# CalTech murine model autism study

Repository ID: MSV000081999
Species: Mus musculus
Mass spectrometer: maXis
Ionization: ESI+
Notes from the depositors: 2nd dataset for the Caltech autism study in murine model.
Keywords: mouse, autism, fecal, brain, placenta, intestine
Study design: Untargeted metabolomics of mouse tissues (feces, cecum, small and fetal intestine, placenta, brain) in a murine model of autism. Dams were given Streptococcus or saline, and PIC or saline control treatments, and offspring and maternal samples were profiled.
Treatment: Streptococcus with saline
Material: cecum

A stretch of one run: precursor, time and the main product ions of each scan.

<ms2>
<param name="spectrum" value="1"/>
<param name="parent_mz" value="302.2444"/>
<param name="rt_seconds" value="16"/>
<productMz>184.095 199.146 243.170 244.174 302.242</productMz>
<abundance>5.7 7.5 100.0 14.0 32.1</abundance>
</ms2>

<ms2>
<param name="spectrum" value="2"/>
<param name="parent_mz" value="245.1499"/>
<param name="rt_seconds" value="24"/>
<productMz>84.044 84.081 86.098 112.049 113.035 114.055 116.071 129.139 130.088 133.081 140.072 143.082 143.119 166.089 174.994 176.986 180.102 182.127 187.107 192.999 200.127 211.011 212.093 226.070 228.132 229.114 230.106 245.150</productMz>
<abundance>2.2 3.6 4.0 6.8 4.9 3.9 3.9 4.2 5.3 2.1 5.0 2.3 3.1 4.0 3.6 2.3 2.1 2.3 2.9 2.7 3.1 3.8 4.2 3.1 4.8 6.0 2.9 100.0</abundance>
</ms2>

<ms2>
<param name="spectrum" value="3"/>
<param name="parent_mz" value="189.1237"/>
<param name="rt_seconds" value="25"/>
<productMz>83.045 86.095 88.034 98.023 104.053 114.054 114.099 118.086 125.098 128.072 130.052 134.086 141.105 142.086 142.128 143.116 144.070 144.101 147.109 148.116 158.106 167.079 167.961 170.059 171.111 172.075 175.121 189.125</productMz>
<abundance>7.0 39.8 12.4 7.5 6.2 7.8 9.3 44.7 10.3 20.7 30.7 9.6 7.8 16.8 10.9 17.1 7.0 33.3 8.3 9.3 9.6 7.0 10.9 6.7 18.3 8.8 9.6 100.0</abundance>
</ms2>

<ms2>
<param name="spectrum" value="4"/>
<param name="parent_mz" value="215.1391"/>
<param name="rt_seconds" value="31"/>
<productMz>84.081 113.072 114.053 116.069 120.081 121.022 130.088 132.103 150.055 152.074 158.113 162.107 168.121 170.091 171.155 172.065 175.149 180.086 188.002 193.068 198.077 199.074 204.134 206.117 208.994 209.091 209.110 215.138</productMz>
<abundance>11.7 5.0 5.6 11.3 5.6 4.8 6.7 8.4 10.0 6.1 7.6 5.0 6.9 8.0 5.4 4.8 7.6 7.6 5.2 5.4 9.3 5.6 6.9 6.3 8.0 7.4 5.8 100.0</abundance>
</ms2>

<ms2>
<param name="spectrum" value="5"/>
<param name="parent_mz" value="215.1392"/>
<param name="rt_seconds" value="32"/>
<productMz>86.099 100.096 102.043 103.072 112.113 113.058 114.061 116.070 119.050 121.065 129.102 132.104 133.077 134.062 139.083 142.090 145.062 151.041 154.108 168.056 169.060 169.094 171.152 197.072 198.080 199.083 212.146 215.142</productMz>
<abundance>7.4 6.5 7.4 8.4 6.7 6.0 17.0 11.5 6.5 11.2 6.0 7.4 5.7 8.1 7.2 5.7 5.7 6.5 7.2 9.1 9.1 8.4 9.3 7.2 12.4 10.3 6.5 100.0</abundance>
</ms2>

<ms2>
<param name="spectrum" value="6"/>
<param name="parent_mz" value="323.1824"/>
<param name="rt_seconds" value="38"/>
<productMz>84.078 86.094 113.057 114.066 126.092 127.086 132.067 133.055 146.061 150.053 152.033 159.093 163.056 170.036 176.069 221.132 226.061 238.157 261.094 264.132 291.067 294.213 305.111 320.990 321.064 321.143 321.177 323.185</productMz>
<abundance>8.9 10.0 8.3 10.2 7.5 100.0 16.2 6.8 8.7 28.0 7.5 8.1 7.9 7.9 8.9 10.6 9.8 24.7 7.7 61.0 7.9 8.9 9.8 7.7 26.6 24.3 15.8 50.6</abundance>
</ms2>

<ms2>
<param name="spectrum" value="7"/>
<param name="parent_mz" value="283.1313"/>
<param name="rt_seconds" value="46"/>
<productMz>110.067 112.082 130.049 132.083 133.049 136.015 136.071 139.097 144.075 150.055 150.081 153.040 153.101 154.028 166.049 166.081 171.144 182.085 201.124 219.060 220.098 236.034 239.099 241.012 245.120 265.129 281.147 283.129</productMz>
<abundance>13.1 14.5 19.3 15.1 11.1 10.8 29.5 9.4 10.2 11.4 19.6 100.0 11.1 9.1 11.6 14.5 9.1 11.9 9.1 9.9 9.1 9.1 11.6 9.7 10.8 22.2 35.5 36.9</abundance>
</ms2>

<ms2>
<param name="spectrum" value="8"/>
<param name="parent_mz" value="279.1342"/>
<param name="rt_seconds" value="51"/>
<productMz>85.086 86.917 96.048 131.065 132.073 133.056 134.061 136.078 145.041 162.044 174.079 185.104 200.075 202.076 214.141 231.108 232.081 234.085 235.162 240.182 255.011 257.129 260.095 260.149 261.155 263.148 277.179 279.133</productMz>
<abundance>27.4 40.3 43.5 25.8 26.6 33.9 29.0 27.4 29.8 28.2 28.2 26.6 43.5 30.6 25.8 25.8 65.3 41.1 26.6 30.6 26.6 26.6 49.2 100.0 45.9 47.6 70.9 68.5</abundance>
</ms2>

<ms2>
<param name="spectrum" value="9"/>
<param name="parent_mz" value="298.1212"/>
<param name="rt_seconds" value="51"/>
<productMz>84.079 85.026 90.052 110.061 111.034 114.065 129.100 149.078 153.103 156.071 166.072 168.069 175.878 176.090 183.105 189.087 203.076 213.137 226.045 234.110 236.145 256.124 263.148 272.173 280.117 281.129 296.142 298.123</productMz>
<abundance>14.0 11.6 12.0 14.7 12.4 11.2 10.9 10.9 11.6 12.8 100.0 18.6 12.4 30.6 19.8 15.1 15.9 11.6 11.2 15.1 11.6 12.8 21.7 11.2 34.5 13.6 21.3 15.1</abundance>
</ms2>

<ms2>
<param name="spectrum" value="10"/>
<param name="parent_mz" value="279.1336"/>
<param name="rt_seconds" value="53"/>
<productMz>120.016 120.078 129.101 132.037 132.076 134.062 135.030 146.060 157.135 159.074 164.031 164.054 164.072 168.997 178.992 180.083 181.112 188.055 192.077 216.088 218.060 231.263 232.081 232.152 235.148 260.149 261.089 279.134</productMz>
<abundance>24.1 29.9 28.5 26.3 40.9 24.1 32.8 27.7 24.1 42.3 23.3 25.5 36.5 24.8 23.3 23.3 29.2 50.4 23.3 34.3 27.0 28.5 31.4 39.4 40.2 100.0 42.3 99.2</abundance>
</ms2>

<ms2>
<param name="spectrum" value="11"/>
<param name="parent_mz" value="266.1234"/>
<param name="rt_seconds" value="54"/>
<productMz>86.100 113.025 116.075 120.045 124.044 126.052 127.068 127.093 132.078 141.006 150.077 153.040 175.086 178.137 181.084 185.124 204.111 215.120 219.107 221.109 244.137 250.067 253.079 257.089 258.157 260.069 263.145 264.147</productMz>
<abundance>25.3 12.0 10.7 100.0 9.1 13.0 12.0 11.0 12.3 10.1 65.3 9.7 11.0 10.1 10.4 10.1 14.0 9.7 13.3 15.6 14.0 10.4 9.7 10.1 15.9 10.4 16.9 13.0</abundance>
</ms2>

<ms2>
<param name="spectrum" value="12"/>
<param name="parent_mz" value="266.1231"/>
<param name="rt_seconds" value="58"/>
<productMz>120.046 122.062 123.042 136.056 136.078 148.067 149.031 150.077 152.059 163.087 165.054 176.093 187.076 206.099 214.118 219.029 221.130 229.048 235.130 237.113 238.088 246.126 247.103 248.071 248.094 254.070 263.145 266.121</productMz>
<abundance>100.0 13.5 25.0 14.6 17.3 15.4 11.9 43.1 12.7 11.9 24.6 15.0 14.6 14.2 13.5 15.8 12.3 15.8 13.5 19.2 15.8 24.6 26.1 16.1 15.0 12.7 15.0 30.8</abundance>
</ms2>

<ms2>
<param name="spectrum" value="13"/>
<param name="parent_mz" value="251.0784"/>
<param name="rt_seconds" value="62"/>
<productMz>129.105 137.046 138.048 146.068 146.098 147.064 147.116 151.072 154.039 155.062 175.116 176.072 190.067 203.119 216.081 225.070 232.100 233.015 235.037 235.144 241.122 249.130 251.077</productMz>
<abundance>4.6 100.0 18.4 6.3 8.8 4.1 5.3 4.3 4.3 4.8 5.1 4.6 4.1 5.5 4.6 4.5 5.0 4.1 4.1 7.0 4.8 9.8 10.1</abundance>
</ms2>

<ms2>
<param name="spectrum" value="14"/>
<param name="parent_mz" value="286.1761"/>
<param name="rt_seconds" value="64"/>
<productMz>86.099 95.058 123.042 126.054 129.034 129.110 130.086 135.063 140.026 140.070 141.053 152.070 156.079 169.092 172.079 176.074 181.105 187.109 189.125 195.116 205.095 215.138 218.085 263.173 265.043 268.127 284.158 284.186</productMz>
<abundance>91.0 58.2 53.7 53.7 67.1 50.7 65.6 49.3 55.2 71.6 73.1 49.3 100.0 58.2 50.7 73.1 53.7 76.1 68.6 52.2 86.6 83.6 59.7 50.7 53.7 50.7 55.2 53.7</abundance>
</ms2>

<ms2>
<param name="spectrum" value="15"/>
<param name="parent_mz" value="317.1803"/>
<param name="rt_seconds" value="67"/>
<productMz>84.082 86.097 114.067 116.072 132.101 133.061 145.088 158.088 161.066 182.033 185.170 186.087 200.145 201.125 205.084 213.113 213.158 215.134 217.113 227.091 255.058 261.152 262.148 282.147 292.049 298.157 315.164 317.185</productMz>
<abundance>26.6 83.2 64.5 21.7 26.2 24.7 34.1 23.2 21.4 22.1 21.0 20.6 31.1 41.6 19.9 20.6 20.2 38.2 21.7 21.0 22.1 22.5 21.0 18.4 18.4 31.1 100.0 55.8</abundance>
</ms2>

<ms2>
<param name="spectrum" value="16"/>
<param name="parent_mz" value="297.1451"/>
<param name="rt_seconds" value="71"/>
<productMz>126.054 136.064 144.085 148.079 150.093 155.087 156.077 164.031 164.104 169.098 172.108 192.028 192.101 194.069 205.093 206.118 207.114 210.108 221.114 232.058 232.111 246.069 278.106 279.132 280.125 295.126 295.171 297.146</productMz>
<abundance>10.8 9.7 16.1 10.0 11.9 12.5 15.2 14.4 10.0 12.2 12.7 16.6 20.5 15.5 11.4 14.7 11.1 13.3 10.5 10.5 12.7 10.5 13.6 13.6 16.1 13.0 22.2 100.0</abundance>
</ms2>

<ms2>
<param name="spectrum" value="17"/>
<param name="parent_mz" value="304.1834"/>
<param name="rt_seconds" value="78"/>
<productMz>86.099 116.071 117.071 132.064 136.074 146.083 159.092 159.115 167.062 183.060 185.165 186.169 191.105 201.103 213.160 214.127 215.145 229.119 245.084 245.126 259.164 260.105 280.183 285.183 286.127 287.132 302.136 302.162</productMz>
<abundance>37.6 60.9 43.6 39.9 42.1 57.9 39.1 50.4 30.8 33.8 28.6 32.3 54.9 34.6 60.9 32.3 43.6 45.1 39.1 100.0 34.6 43.6 36.8 41.3 29.3 33.8 33.1 38.3</abundance>
</ms2>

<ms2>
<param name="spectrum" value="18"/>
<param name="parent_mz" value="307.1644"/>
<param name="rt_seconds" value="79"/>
<productMz>87.044 100.075 120.077 128.067 129.102 143.120 146.082 147.115 148.059 166.094 170.064 187.106 195.116 196.107 201.121 213.150 216.111 246.129 253.077 261.161 262.164 270.126 287.129 288.148 289.116 305.141 305.172 307.164</productMz>
<abundance>3.0 3.8 5.1 3.9 7.7 2.7 3.8 3.4 3.3 3.2 3.3 3.0 2.8 3.2 3.4 3.4 2.8 7.7 2.9 20.1 5.3 4.2 2.8 3.4 4.6 3.8 9.0 100.0</abundance>
</ms2>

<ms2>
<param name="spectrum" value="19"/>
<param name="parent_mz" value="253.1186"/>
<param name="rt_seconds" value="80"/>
<productMz>84.082 86.098 88.023 116.073 120.079 131.050 132.101 139.087 140.031 144.047 148.110 156.074 165.136 166.085 175.120 187.107 208.063 219.024 219.092 219.110 228.144 229.074 231.114 236.098 237.123 240.131 245.088 253.121</productMz>
<abundance>25.0 56.0 14.5 16.5 25.5 13.0 15.5 14.5 15.0 17.5 90.5 28.5 19.5 74.0 62.5 14.5 17.0 23.0 17.0 17.0 13.5 16.5 19.0 15.5 44.5 13.5 14.0 100.0</abundance>
</ms2>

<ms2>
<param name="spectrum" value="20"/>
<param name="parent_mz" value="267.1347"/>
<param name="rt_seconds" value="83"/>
<productMz>84.083 86.099 110.073 114.972 118.068 120.045 129.103 136.075 149.060 166.086 168.103 188.070 189.071 189.118 202.126 203.083 211.146 214.167 221.128 222.114 224.131 226.114 226.135 252.185 257.105 259.164 264.141 267.136</productMz>
<abundance>16.8 45.4 19.8 16.0 13.4 23.3 24.4 24.8 19.5 29.8 15.3 17.6 13.7 16.8 14.9 18.3 28.6 15.3 20.6 14.1 18.7 21.4 17.2 14.9 14.1 14.9 14.1 100.0</abundance>
</ms2>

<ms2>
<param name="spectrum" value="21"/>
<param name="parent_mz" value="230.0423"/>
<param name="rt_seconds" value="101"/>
<productMz>84.080 85.027 86.099 87.105 95.057 110.074 116.067 129.082 129.102 140.071 141.072 157.143 159.048 159.091 163.045 165.077 167.101 170.084 171.089 184.077 185.100 185.165 209.128 214.143 215.126 218.776 221.105 230.043</productMz>
<abundance>3.1 3.6 2.7 3.4 4.2 3.1 6.3 3.9 5.3 3.0 3.7 4.2 2.7 2.9 2.9 4.9 2.7 2.7 3.0 2.8 4.4 3.1 3.6 3.6 2.8 3.4 3.7 100.0</abundance>
</ms2>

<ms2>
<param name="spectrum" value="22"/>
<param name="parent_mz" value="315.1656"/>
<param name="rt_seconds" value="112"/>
<productMz>86.098 114.066 120.081 130.085 149.059 156.074 166.061 188.069 208.095 210.113 236.092 250.107 253.120 260.089 277.116 278.101 279.107 296.111 313.137 313.168 315.167</productMz>
<abundance>14.1 84.3 3.7 4.2 3.6 3.6 5.0 4.2 10.2 6.7 14.2 8.0 20.1 9.9 3.8 27.4 4.9 3.6 15.6 8.1 100.0</abundance>
</ms2>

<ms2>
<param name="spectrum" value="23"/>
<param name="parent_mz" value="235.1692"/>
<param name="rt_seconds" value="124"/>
<productMz>86.097 93.043 107.086 115.078 119.084 121.103 128.106 129.092 133.064 133.104 137.104 144.059 145.064 155.101 160.045 160.092 171.098 175.111 175.146 176.122 188.077 191.142 197.168 204.126 217.111 217.164 227.102 235.171</productMz>
<abundance>5.9 6.5 11.0 6.7 8.7 10.6 7.7 6.3 5.9 9.1 10.2 7.3 8.9 5.9 6.5 6.1 8.1 6.9 19.9 7.1 7.1 9.4 11.2 6.9 9.3 6.5 6.1 100.0</abundance>
</ms2>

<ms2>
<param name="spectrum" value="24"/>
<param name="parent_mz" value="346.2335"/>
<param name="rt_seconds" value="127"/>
<productMz>86.096 114.068 116.072 120.082 130.062 132.104 136.072 142.092 171.066 187.089 187.147 193.128 200.072 210.095 215.141 227.173 233.150 256.125 257.073 301.118 329.200 331.120 331.161 344.157 344.201 344.241 344.690 346.230</productMz>
<abundance>61.0 15.7 13.0 11.9 15.5 13.0 9.8 9.8 11.9 10.0 62.9 14.0 11.3 12.5 100.0 11.0 41.8 11.0 11.0 11.7 10.2 11.7 12.9 23.6 21.5 17.8 13.0 53.5</abundance>
</ms2>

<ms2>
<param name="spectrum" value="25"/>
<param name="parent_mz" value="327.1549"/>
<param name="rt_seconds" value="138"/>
<productMz>84.082 86.098 115.076 120.080 127.094 136.083 140.100 169.130 170.088 175.127 180.103 183.152 194.117 222.109 224.132 249.125 250.101 264.117 267.136 268.135 270.080 272.158 274.104 291.125 292.121 307.166 325.211 327.152</productMz>
<abundance>51.7 64.1 24.0 31.8 19.4 20.3 21.5 20.7 24.0 21.5 20.7 18.6 32.6 30.6 22.7 45.5 55.4 54.2 81.0 19.0 19.4 18.6 45.5 20.3 100.0 19.4 45.0 64.1</abundance>
</ms2>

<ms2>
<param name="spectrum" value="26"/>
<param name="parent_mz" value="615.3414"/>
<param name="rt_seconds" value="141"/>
<productMz>86.098 120.084 129.102 136.077 148.060 173.124 186.122 188.069 214.123 224.095 228.134 231.100 242.154 404.214 412.289 480.195 483.168 507.232 546.255 598.251 611.989 612.224 612.303 612.360 612.824 613.279 613.346 615.341</productMz>
<abundance>14.3 12.9 19.4 15.8 9.8 10.6 18.4 9.6 11.1 10.3 12.6 10.3 9.8 12.8 10.3 9.5 10.3 9.3 9.9 9.8 9.1 28.2 17.6 14.3 11.8 22.6 10.9 100.0</abundance>
</ms2>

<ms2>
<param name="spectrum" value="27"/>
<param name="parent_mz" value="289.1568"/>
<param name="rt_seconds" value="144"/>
<productMz>86.095 105.046 105.062 110.107 115.087 125.060 126.091 128.106 130.065 130.086 144.102 156.122 158.060 159.092 175.120 185.039 187.079 188.074 198.074 226.069 234.065 243.149 252.167 253.126 259.166 273.068 281.986 289.155</productMz>
<abundance>22.0 13.4 15.3 13.4 14.8 16.3 16.3 21.1 34.4 12.9 31.1 18.2 29.7 14.8 18.2 16.7 12.9 13.4 15.3 13.4 17.2 40.7 21.5 15.8 16.3 19.6 13.4 100.0</abundance>
</ms2>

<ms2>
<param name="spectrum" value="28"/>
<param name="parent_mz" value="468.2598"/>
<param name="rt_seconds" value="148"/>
<productMz>86.095 87.100 120.084 127.039 129.103 130.051 130.065 143.116 147.112 173.129 181.100 204.101 206.124 216.099 229.158 234.119 235.108 260.203 263.105 349.202 353.142 425.239 459.261 459.754 465.241 466.199 466.246 468.263</productMz>
<abundance>22.7 7.5 12.2 7.1 9.0 10.8 8.1 10.8 20.8 7.3 10.1 7.5 7.4 13.0 7.7 8.0 8.7 7.5 18.1 8.3 8.7 13.5 8.9 24.1 8.6 11.9 18.6 100.0</abundance>
</ms2>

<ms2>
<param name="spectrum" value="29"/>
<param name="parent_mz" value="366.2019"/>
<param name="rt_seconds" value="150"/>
<productMz>84.043 86.097 120.081 139.087 155.072 165.141 171.096 175.085 203.117 205.112 223.057 276.205 281.069 291.165 315.229 320.200 322.213 323.214 325.146 338.089 348.195 349.125 349.199 350.220 364.100 364.155 364.215 366.207</productMz>
<abundance>14.7 22.9 27.0 13.0 12.1 15.1 10.6 15.1 15.6 10.6 17.7 34.0 10.6 12.1 10.6 17.3 21.8 15.6 11.1 13.0 14.9 11.1 10.6 11.1 11.1 11.6 31.0 100.0</abundance>
</ms2>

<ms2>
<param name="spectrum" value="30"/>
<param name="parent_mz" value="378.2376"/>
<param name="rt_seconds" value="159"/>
<productMz>84.082 86.098 120.080 130.082 159.114 161.129 165.103 166.087 180.105 183.078 185.164 213.160 229.147 233.166 245.090 253.130 259.138 261.164 279.172 313.074 313.109 338.360 358.135 368.263 376.151 376.218 376.706 378.232</productMz>
<abundance>15.6 99.5 40.8 12.6 13.4 15.3 15.8 19.6 12.6 13.4 99.3 100.0 11.6 15.1 11.6 12.4 12.6 27.7 38.1 11.4 12.1 11.4 17.6 11.6 22.5 29.2 11.6 67.1</abundance>
</ms2>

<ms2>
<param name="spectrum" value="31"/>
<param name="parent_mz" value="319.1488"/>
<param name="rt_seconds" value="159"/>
<productMz>86.098 111.054 123.066 137.061 140.068 141.073 165.103 166.086 196.094 211.113 216.103 227.119 229.092 236.101 261.132 263.125 267.189 267.315 287.143 294.131 300.128 301.164 307.154 307.856 310.137 313.065 313.151 317.190</productMz>
<abundance>47.3 31.2 100.0 52.7 38.4 33.0 33.0 32.2 90.2 58.1 31.2 63.4 31.2 48.2 68.8 33.9 34.8 31.2 52.7 36.6 42.0 83.1 33.0 36.6 45.5 33.9 34.8 75.0</abundance>
</ms2>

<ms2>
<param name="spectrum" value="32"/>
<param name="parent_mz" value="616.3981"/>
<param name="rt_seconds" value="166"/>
<productMz>86.097 147.113 180.100 201.125 213.076 229.121 231.093 427.157 430.330 431.340 447.350 448.345 501.408 518.430 519.428 521.290 536.444 537.445 571.313 594.997 613.304 613.387 614.245 614.286 614.330 614.376 614.803 616.399</productMz>
<abundance>6.0 6.0 7.1 5.2 4.8 5.8 4.2 4.6 33.3 9.4 6.4 16.0 16.6 57.9 18.1 4.4 40.0 12.5 4.6 4.2 11.7 7.0 6.2 7.8 5.6 5.8 4.8 100.0</abundance>
</ms2>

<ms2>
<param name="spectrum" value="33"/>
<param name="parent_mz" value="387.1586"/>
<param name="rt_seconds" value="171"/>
<productMz>120.082 126.095 138.091 175.078 180.102 181.106 201.122 219.067 305.188 335.063 367.086 385.148 385.232</productMz>
<abundance>7.1 5.3 4.1 5.5 100.0 13.6 4.4 5.8 27.7 5.5 12.1 5.2 7.6</abundance>
</ms2>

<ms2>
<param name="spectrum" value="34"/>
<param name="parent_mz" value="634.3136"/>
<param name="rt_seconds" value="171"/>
<productMz>86.095 120.081 127.087 136.075 137.061 183.148 206.117 246.116 251.101 274.120 277.188 281.089 294.218 295.098 296.124 300.151 301.134 305.177 323.095 341.101 544.253 619.267 631.261 632.247 632.286 632.336 632.796 634.312</productMz>
<abundance>13.2 29.4 14.9 14.9 18.5 17.4 12.8 16.0 15.6 20.0 17.4 18.1 42.7 18.1 12.8 15.6 16.0 14.5 16.6 20.6 18.7 13.0 20.0 16.8 27.1 28.6 17.0 100.0</abundance>
</ms2>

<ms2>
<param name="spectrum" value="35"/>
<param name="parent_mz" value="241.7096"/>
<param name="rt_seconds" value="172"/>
<productMz>79.056 84.079 112.077 115.122 120.059 129.069 131.085 132.090 133.099 135.119 143.082 152.052 158.103 161.132 166.139 169.099 169.129 172.110 176.096 178.142 185.133 199.082 205.162 210.118 226.027 231.196 233.202 240.128</productMz>
<abundance>40.2 39.2 30.9 45.4 32.0 36.1 29.9 30.9 51.6 29.9 32.0 34.0 49.5 60.8 33.0 100.0 36.1 29.9 46.4 35.1 64.9 34.0 83.5 59.8 33.0 39.2 44.3 47.4</abundance>
</ms2>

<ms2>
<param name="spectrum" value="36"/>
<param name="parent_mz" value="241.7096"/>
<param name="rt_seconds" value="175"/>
<productMz>75.093 99.079 105.071 106.094 108.091 117.064 119.085 120.041 126.102 129.136 135.046 152.124 159.116 166.091 169.100 170.036 178.136 180.170 191.149 208.152 211.113 213.162 221.096 221.139 223.110 233.197 239.004 240.085</productMz>
<abundance>42.5 64.4 91.8 84.9 34.3 67.1 71.2 45.2 32.9 34.3 37.0 34.3 76.7 35.6 46.6 34.3 49.3 35.6 43.8 41.1 54.8 84.9 34.3 39.7 35.6 100.0 53.4 37.0</abundance>
</ms2>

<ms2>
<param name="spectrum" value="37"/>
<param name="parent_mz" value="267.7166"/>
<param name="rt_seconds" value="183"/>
<productMz>84.080 97.085 107.085 112.077 121.004 143.087 159.116 161.128 177.126 185.131 187.145 199.147 211.155 227.194 233.195 236.215 241.199 242.210 245.180 248.087 249.039 250.211 251.180 251.215 257.722 258.713 259.213 266.144</productMz>
<abundance>38.0 28.1 40.5 50.4 36.3 51.2 43.0 51.2 37.2 42.1 42.1 29.7 34.7 31.4 47.1 45.4 55.4 53.7 50.4 32.2 36.3 95.8 37.2 61.2 43.0 82.6 100.0 43.0</abundance>
</ms2>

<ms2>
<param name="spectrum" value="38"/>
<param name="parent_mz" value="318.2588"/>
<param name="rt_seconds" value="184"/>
<productMz>91.058 99.081 100.075 133.100 145.094 159.115 171.148 188.085 194.158 197.139 203.150 238.206 245.234 253.197 254.157 256.096 258.115 272.211 291.243 291.746 292.250 300.208 300.247 300.749 301.250 309.257 310.267 316.191</productMz>
<abundance>14.7 11.0 11.5 13.4 18.1 14.4 54.1 15.5 11.8 16.3 11.3 14.4 21.5 14.2 15.7 12.6 12.3 17.3 35.4 21.3 16.5 15.5 100.0 36.5 15.0 12.1 12.6 35.4</abundance>
</ms2>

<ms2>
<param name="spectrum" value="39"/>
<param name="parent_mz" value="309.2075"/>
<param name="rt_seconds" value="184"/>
<productMz>83.087 95.050 111.084 131.078 133.104 135.122 145.101 155.115 156.077 159.115 175.134 188.165 198.154 223.133 241.140 242.206 250.139 250.717 273.171 275.199 280.717 290.692 291.198 291.250 292.199 292.823 293.214 300.247</productMz>
<abundance>43.2 53.0 34.8 31.8 40.9 62.1 59.9 33.3 45.5 36.4 32.6 30.3 37.9 31.8 42.4 43.2 31.1 73.5 31.1 38.6 62.9 39.4 100.0 62.1 40.9 31.8 44.7 81.1</abundance>
</ms2>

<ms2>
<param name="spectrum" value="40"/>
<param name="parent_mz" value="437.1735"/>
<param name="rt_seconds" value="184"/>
<productMz>120.080 125.023 126.091 131.087 147.120 149.063 180.097 181.100 203.010 213.082 227.136 242.113 244.129 260.112 279.088 328.161 348.096 357.177 378.093 379.097 420.146 420.260 429.979 434.256 435.186 435.238 435.290 437.175</productMz>
<abundance>21.6 17.8 15.5 16.0 11.4 15.2 16.3 12.0 11.4 11.4 12.8 12.0 18.7 12.8 11.4 17.8 14.3 11.7 43.4 23.0 28.9 17.2 11.7 12.2 15.2 16.6 24.2 100.0</abundance>
</ms2>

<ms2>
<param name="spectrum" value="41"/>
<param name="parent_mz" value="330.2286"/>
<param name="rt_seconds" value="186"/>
<productMz>99.082 103.854 105.067 109.102 113.060 120.082 127.113 131.083 149.056 171.114 180.143 202.089 203.136 206.078 257.173 265.096 269.109 269.190 271.068 275.890 283.123 292.772 293.220 297.182 311.103 312.208 313.145 330.228</productMz>
<abundance>15.8 15.0 16.7 40.4 24.2 20.0 38.3 22.9 28.3 20.4 17.1 22.9 18.8 15.4 18.3 24.2 18.3 17.9 16.7 17.1 18.8 17.1 15.0 20.0 38.7 15.8 23.3 100.0</abundance>
</ms2>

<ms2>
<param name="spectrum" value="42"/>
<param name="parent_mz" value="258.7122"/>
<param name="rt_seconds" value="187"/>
<productMz>81.072 85.064 109.096 115.053 154.124 156.079 161.135 168.086 168.139 174.142 199.038 199.145 206.095 212.077 225.195 233.191 240.182 241.197 242.212 246.086 247.051 249.080 250.187 250.212 251.157 251.217 252.179 255.142</productMz>
<abundance>100.0 37.6 35.2 23.2 24.0 36.8 80.0 24.0 48.8 35.2 48.8 25.6 24.0 31.2 48.0 44.8 25.6 44.8 44.0 24.8 26.4 30.4 26.4 40.0 27.2 24.0 25.6 24.8</abundance>
</ms2>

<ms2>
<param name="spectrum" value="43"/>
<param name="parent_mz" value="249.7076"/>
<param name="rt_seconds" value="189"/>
<productMz>106.095 107.086 110.072 121.101 129.140 144.124 145.103 155.086 158.122 159.113 171.119 179.153 186.140 187.110 192.105 193.152 196.022 202.163 208.178 214.166 217.126 220.160 220.186 223.075 235.173 240.171 241.193 248.206</productMz>
<abundance>100.0 66.2 64.9 40.5 67.6 39.2 36.5 35.1 37.8 73.0 39.2 59.5 39.2 47.3 35.1 54.1 47.3 41.9 44.6 37.8 43.2 64.9 45.9 40.5 48.6 48.6 45.9 51.4</abundance>
</ms2>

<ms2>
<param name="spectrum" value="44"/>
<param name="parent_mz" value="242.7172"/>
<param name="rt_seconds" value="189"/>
<productMz>81.071 93.070 107.085 111.014 119.089 128.065 131.087 139.074 149.004 149.099 149.130 155.116 161.136 168.138 171.155 177.127 180.138 183.176 184.121 200.153 202.178 207.173 208.101 210.114 227.212 233.204 234.204 236.200</productMz>
<abundance>25.6 43.6 22.2 29.9 24.8 23.9 28.2 23.9 23.1 21.4 49.6 32.5 54.7 39.3 23.1 43.6 28.2 22.2 23.1 22.2 53.0 21.4 25.6 21.4 23.9 28.2 100.0 39.3</abundance>
</ms2>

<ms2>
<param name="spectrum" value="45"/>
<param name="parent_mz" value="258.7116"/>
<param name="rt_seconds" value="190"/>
<productMz>105.070 112.114 123.070 133.098 141.130 146.126 152.132 155.139 156.081 171.116 174.089 178.137 180.133 183.123 187.160 199.175 202.150 216.157 224.131 226.120 234.837 237.127 238.203 239.301 241.217 243.725 250.716 256.241</productMz>
<abundance>41.4 44.3 42.8 52.9 44.3 42.8 60.0 50.0 100.0 97.1 47.1 45.7 47.1 54.3 50.0 71.4 62.8 45.7 47.1 51.4 58.6 47.1 50.0 48.6 64.3 44.3 62.8 57.1</abundance>
</ms2>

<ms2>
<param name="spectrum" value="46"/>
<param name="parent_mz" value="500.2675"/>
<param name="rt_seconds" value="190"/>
<productMz>86.097 120.083 126.025 129.100 171.118 195.112 201.159 208.060 215.143 271.101 305.207 321.223 338.266 462.266 463.253 464.253 472.520 480.270 481.284 482.262 483.258 497.227 497.264 497.307 498.166 498.267 498.298 500.263</productMz>
<abundance>30.1 23.1 29.4 25.4 21.7 30.1 24.1 23.7 20.7 23.7 25.1 30.1 22.4 41.8 23.4 23.7 21.1 33.8 34.1 66.9 37.8 22.1 23.4 31.1 26.8 45.8 44.5 100.0</abundance>
</ms2>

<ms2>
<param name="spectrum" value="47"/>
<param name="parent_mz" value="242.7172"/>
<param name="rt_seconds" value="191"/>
<productMz>81.071 84.041 113.087 114.091 119.084 121.067 130.075 149.080 154.939 155.141 159.120 161.132 167.104 185.131 195.098 197.059 197.173 208.170 222.188 223.203 225.186 232.113 232.147 235.191 236.199 237.137 241.111 241.204</productMz>
<abundance>53.6 44.7 66.1 53.6 75.0 50.0 44.7 64.3 57.1 46.4 64.3 94.6 44.7 64.3 57.1 60.7 46.4 67.9 58.9 66.1 62.5 46.4 44.7 60.7 69.6 69.6 100.0 55.4</abundance>
</ms2>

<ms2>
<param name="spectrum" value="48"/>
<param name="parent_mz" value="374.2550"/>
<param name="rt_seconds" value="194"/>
<productMz>83.047 107.087 130.067 135.116 145.050 147.116 153.130 159.086 159.114 171.117 171.132 213.060 214.093 237.118 254.090 277.217 321.242 323.244 339.229 342.175 347.252 350.839 356.148 357.236 358.201 372.121 372.234 374.254</productMz>
<abundance>2.5 4.2 2.6 10.5 2.3 4.0 10.0 2.6 3.3 2.7 2.6 3.0 2.9 2.5 2.6 3.2 4.5 2.3 2.9 2.6 3.4 2.6 2.4 3.2 2.9 2.8 11.3 100.0</abundance>
</ms2>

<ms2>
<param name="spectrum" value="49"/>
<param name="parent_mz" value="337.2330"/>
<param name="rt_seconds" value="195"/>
<productMz>81.069 107.047 112.111 119.087 129.138 130.142 140.111 183.114 196.181 199.146 203.222 207.113 215.182 233.195 270.173 270.238 270.741 271.243 277.079 279.248 288.250 288.750 289.251 312.234 335.151 335.225</productMz>
<abundance>5.2 5.9 10.7 6.5 11.0 4.1 4.6 6.2 6.2 4.7 9.1 5.1 4.1 15.1 4.2 100.0 27.4 12.5 4.7 14.3 50.1 18.6 14.5 6.8 4.6 5.4</abundance>
</ms2>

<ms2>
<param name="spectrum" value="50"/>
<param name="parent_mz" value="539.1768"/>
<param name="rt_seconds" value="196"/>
<productMz>86.096 116.072 148.005 164.075 172.085 203.046 205.048 206.104 223.062 269.135 420.121 437.124 449.119 455.135 467.132 485.140 503.159 519.414 520.274 521.160 536.275 536.436 536.775 537.249 537.331 537.392 537.444 539.175</productMz>
<abundance>87.5 26.4 28.9 23.6 23.9 23.9 22.5 25.0 27.5 25.4 30.0 26.4 22.9 25.0 29.3 31.4 37.9 25.4 26.4 76.8 50.7 100.0 26.8 30.0 29.3 35.4 36.4 46.8</abundance>
</ms2>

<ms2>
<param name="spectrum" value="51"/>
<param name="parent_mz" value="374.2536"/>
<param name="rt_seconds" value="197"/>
<productMz>85.031 86.099 130.065 135.120 136.067 147.116 170.064 171.066 175.110 180.104 181.046 193.122 201.116 213.128 217.141 235.142 246.767 298.099 300.192 301.155 301.198 306.120 339.225 359.190 359.286 372.205 372.243 372.713</productMz>
<abundance>14.5 22.2 17.0 19.8 21.6 23.8 49.7 28.4 18.8 20.7 13.6 29.9 20.1 17.3 17.6 15.4 14.2 18.5 13.6 22.2 15.1 17.6 21.9 15.1 16.1 69.4 100.0 14.2</abundance>
</ms2>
